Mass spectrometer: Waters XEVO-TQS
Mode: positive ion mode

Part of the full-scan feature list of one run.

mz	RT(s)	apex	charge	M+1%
181.915	602	2.5e7	-	-
181.595	604	1.4e7	-	-
125.206	604	1.2e7	-	-
124.694	605	1.2e7	-	-
110.549	606	1.2e7	-	-
125.078	609	1.5e7	-	-
124.886	609	1.1e7	-	-
124.630	609	9.9e6	-	-
124.950	610	1.3e7	-	-
178.202	619	1.1e7	-	-
178.010	619	1.0e7	-	-
177.818	621	1.0e7	-	-
178.138	624	1.1e7	-	-
178.074	624	1.0e7	-	-
178.266	625	9.6e6	-	-
177.754	626	1.1e7	-	-
167.129	627	1.2e7	-	-
177.882	627	9.9e6	-	-
167.065	629	1.3e7	-	-
166.873	629	1.2e7	-	-
167.001	630	1.4e7	-	-
177.946	630	1.2e7	-	-
166.809	630	1.2e7	-	-
166.617	630	1.1e7	-	-
166.681	630	1.0e7	-	-
167.257	632	1.1e7	-	-
167.193	633	1.3e7	-	-
166.937	635	1.2e7	-	-
166.745	635	1.0e7	-	-
167.001	668	9.5e6	-	-
167.129	669	1.1e7	-	-
167.065	669	1.1e7	-	-
166.873	669	1.0e7	-	-
167.321	670	9.7e6	-	-
166.937	672	1.1e7	-	-
166.809	672	9.8e6	-	-
167.193	673	9.9e6	-	-
136.151	689	2.4e7	-	-
135.639	689	2.2e7	-	-
136.343	692	1.1e7	-	-
136.023	693	2.8e7	-	-
135.767	693	2.7e7	-	-
135.511	693	1.7e7	-	-
136.279	693	1.6e7	-	-
135.447	693	1.2e7	-	-
135.831	694	2.5e7	-	-
136.215	694	2.1e7	-	-
135.895	696	2.6e7	-	-
136.087	696	2.3e7	-	-
135.703	697	2.4e7	-	-
135.575	697	1.9e7	-	-
135.959	699	2.4e7	-	-
98.772	721	5.6e7	-	-
98.836	721	5.6e7	-	-
98.708	721	5.1e7	-	-
98.964	723	5.5e7	-	-
99.092	723	5.2e7	-	-
98.644	723	5.1e7	-	-
99.156	723	4.9e7	-	-
98.580	723	4.4e7	-	-
98.516	723	3.8e7	-	-
99.220	723	3.7e7	-	-
98.452	723	3.1e7	-	-
99.284	723	2.1e7	-	-
98.388	723	1.8e7	-	-
98.900	724	5.7e7	-	-
99.028	724	5.6e7	-	-
316.069	750	1.0e7	-	-
316.133	751	1.1e7	-	-
315.941	752	1.0e7	-	-
151.768	758	1.0e7	-	-
152.088	763	9.6e6	-	-
151.960	769	1.0e7	-	-
578.170	772	1.2e7	-	-
577.978	772	1.0e7	-	-
578.362	772	1.0e7	-	-
577.914	772	1.0e7	-	-
577.786	772	9.9e6	-	-
578.234	773	1.2e7	-	-
578.042	773	1.0e7	-	-
578.106	774	1.2e7	-	-
577.850	774	1.0e7	-	-
194.908	784	9.7e6	-	-
194.972	785	1.0e7	-	-
148.952	789	3.1e7	-	-
148.632	789	3.0e7	-	-
148.440	789	2.0e7	-	-
195.100	790	1.1e7	-	-
195.164	791	1.1e7	-	-
120.662	791	1.0e7	-	-
195.036	791	9.7e6	-	-
195.292	791	9.5e6	-	-
148.824	792	3.2e7	-	-
121.046	792	1.0e7	-	-
120.790	792	1.0e7	-	-
148.888	793	3.6e7	-	-
149.080	793	3.2e7	-	-
148.696	793	3.2e7	-	-
149.016	793	3.1e7	-	-
148.568	793	3.0e7	-	-
